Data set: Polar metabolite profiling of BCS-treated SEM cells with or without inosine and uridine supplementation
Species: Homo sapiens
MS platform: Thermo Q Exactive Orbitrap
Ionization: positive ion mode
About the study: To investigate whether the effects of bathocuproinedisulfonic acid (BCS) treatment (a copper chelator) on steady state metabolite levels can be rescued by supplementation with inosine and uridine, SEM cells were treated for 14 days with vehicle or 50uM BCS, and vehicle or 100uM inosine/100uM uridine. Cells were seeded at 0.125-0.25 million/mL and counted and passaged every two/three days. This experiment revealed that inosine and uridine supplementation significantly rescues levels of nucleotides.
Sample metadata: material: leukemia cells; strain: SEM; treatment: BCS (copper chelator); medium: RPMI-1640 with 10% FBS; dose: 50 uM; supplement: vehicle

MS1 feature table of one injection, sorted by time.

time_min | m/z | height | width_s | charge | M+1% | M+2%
12.19 | 214.032 | 6.1e4 | 114 | - | - | -
12.19 | 242.211 | 4.6e4 | 25 | - | - | -
12.19 | 75.100 | 4.0e4 | 38 | - | - | -
12.19 | 159.157 | 3.9e4 | 6 | - | - | -
12.21 | 446.094 | 3.4e5 | 18 | 1 | 16 | -
12.21 | 453.087 | 6.4e4 | 24 | - | - | -
12.21 | 387.076 | 5.1e4 | 7 | - | - | -
12.21 | 340.348 | 4.8e4 | 65 | - | - | -
12.23 | 618.072 | 3.0e5 | 30 | - | - | -
12.23 | 445.098 | 8.8e4 | 17 | - | - | -
12.23 | 377.011 | 7.0e4 | 14 | - | - | -
12.23 | 463.121 | 4.1e4 | 11 | - | - | -
12.25 | 618.197 | 2.1e5 | 26 | - | - | -
12.25 | 473.032 | 8.7e4 | 23 | - | - | -
12.25 | 156.138 | 3.9e4 | 22 | - | - | -
12.27 | 339.055 | 2.4e5 | 13 | - | - | -
12.27 | 172.097 | 4.6e4 | 125 | - | - | -
12.27 | 129.066 | 4.2e4 | 62 | - | - | -
12.27 | 237.169 | 3.9e4 | 107 | - | - | -
12.29 | 70.065 | 5.7e4 | 35 | - | - | -
12.31 | 243.158 | 5.5e4 | 28 | - | - | -
12.31 | 380.336 | 4.0e4 | 12 | - | - | -
12.33 | 115.087 | 2.1e5 | 25 | - | - | -
12.33 | 386.092 | 5.1e4 | 12 | - | - | -
12.33 | 429.289 | 4.1e4 | 58 | - | - | -
12.37 | 405.009 | 5.6e4 | 12 | - | - | -
12.39 | 380.082 | 5.4e4 | 18 | - | - | -
12.39 | 401.011 | 3.9e4 | 16 | - | - | -
12.41 | 988.529 | 1.5e5 | 8 | - | - | -
12.41 | 363.055 | 1.4e5 | 17 | - | - | -
12.41 | 598.068 | 5.5e4 | 11 | - | - | -
12.41 | 117.074 | 5.1e4 | 25 | - | - | -
12.41 | 345.043 | 4.3e4 | 14 | - | - | -
12.41 | 163.148 | 4.1e4 | 56 | - | - | -
12.43 | 385.037 | 1.1e5 | 16 | - | - | -
12.43 | 933.779 | 6.3e4 | 14 | - | - | -
12.43 | 470.114 | 5.7e4 | 51 | - | - | -
12.43 | 933.888 | 5.5e4 | 5 | - | - | -
12.45 | 351.055 | 8.0e4 | 23 | - | - | -
12.45 | 255.097 | 4.7e4 | 82 | - | - | -
12.47 | 377.118 | 1.1e5 | 12 | - | - | -
12.47 | 399.100 | 7.5e4 | 12 | - | - | -
12.47 | 373.037 | 7.3e4 | 24 | - | - | -
12.47 | 933.834 | 6.7e4 | 20 | - | - | -
12.47 | 141.018 | 4.0e4 | 25 | - | - | -
12.49 | 586.993 | 1.5e5 | 32 | 1 | 27 | -
12.49 | 368.082 | 1.2e5 | 22 | - | - | -
12.49 | 286.055 | 4.3e4 | 12 | - | - | -
12.49 | 159.157 | 4.2e4 | 59 | - | - | -
12.51 | 988.705 | 1.4e5 | 24 | - | - | -
12.51 | 988.411 | 7.9e4 | 6 | - | - | -
12.51 | 562.993 | 6.1e4 | 26 | - | - | -
12.51 | 139.018 | 4.0e4 | 43 | - | - | -
12.53 | 347.071 | 3.0e5 | 16 | - | - | -
12.53 | 988.648 | 1.5e5 | 10 | - | - | -
12.53 | 988.822 | 1.1e5 | 16 | - | - | -
12.53 | 152.056 | 9.3e4 | 53 | - | - | -
12.53 | 563.977 | 8.3e4 | 32 | - | - | -
12.53 | 369.053 | 7.7e4 | 11 | - | - | -
12.53 | 567.948 | 4.1e4 | 40 | - | - | -
12.57 | 545.965 | 2.4e5 | 34 | 1 | 26 | -
12.57 | 933.722 | 1.0e5 | 17 | - | - | -
12.57 | 221.003 | 4.1e4 | 49 | - | - | -
12.57 | 118.091 | 3.9e4 | 8 | - | - | -
12.57 | 189.135 | 3.8e4 | 17 | - | - | -
12.59 | 520.104 | 5.5e4 | 20 | - | - | -
12.61 | 988.940 | 7.1e4 | 17 | - | - | -
12.61 | 545.983 | 6.7e4 | 32 | - | - | -
12.63 | 988.882 | 7.8e4 | 24 | - | - | -
12.63 | 621.067 | 5.2e4 | 26 | - | - | -
12.67 | 988.410 | 1.2e5 | 6 | - | - | -
12.67 | 988.764 | 1.1e5 | 25 | - | - | -
12.67 | 828.756 | 5.2e4 | 13 | - | - | -
12.67 | 435.219 | 4.6e4 | 164 | - | - | -
12.69 | 144.102 | 2.7e5 | 30 | - | - | -
12.69 | 490.971 | 7.5e4 | 18 | - | - | -
12.69 | 348.055 | 6.5e4 | 18 | - | - | -
12.69 | 247.165 | 5.6e4 | 64 | - | - | -
12.69 | 313.018 | 3.9e4 | 5 | - | - | -
12.71 | 371.021 | 6.9e5 | 18 | 1 | 15 | -
12.71 | 161.128 | 6.8e5 | 28 | 1 | 8 | -
12.71 | 331.029 | 2.5e5 | 17 | 1 | 14 | -
12.71 | 988.588 | 1.2e5 | 18 | - | - | -
12.71 | 305.268 | 4.5e4 | 145 | - | - | -
12.71 | 383.217 | 4.1e4 | 23 | - | - | -
12.73 | 386.995 | 1.3e5 | 18 | - | - | -
12.75 | 393.003 | 1.2e5 | 22 | - | - | -
12.75 | 988.939 | 6.0e4 | 7 | - | - | -
12.75 | 710.648 | 5.3e4 | 11 | - | - | -
12.75 | 331.002 | 4.1e4 | 55 | - | - | -
12.77 | 368.071 | 4.0e4 | 16 | - | - | -
12.81 | 988.998 | 4.8e4 | 11 | - | - | -
12.83 | 172.982 | 5.4e4 | 24 | - | - | -
12.87 | 183.965 | 4.1e4 | 13 | - | - | -
12.89 | 199.033 | 7.4e4 | 11 | - | - | -
12.91 | 338.071 | 6.3e4 | 23 | - | - | -
12.93 | 234.982 | 8.6e4 | 17 | - | - | -
12.93 | 343.026 | 6.0e4 | 20 | - | - | -
12.95 | 175.144 | 4.0e4 | 26 | - | - | -
12.95 | 216.632 | 3.9e4 | 16 | - | - | -
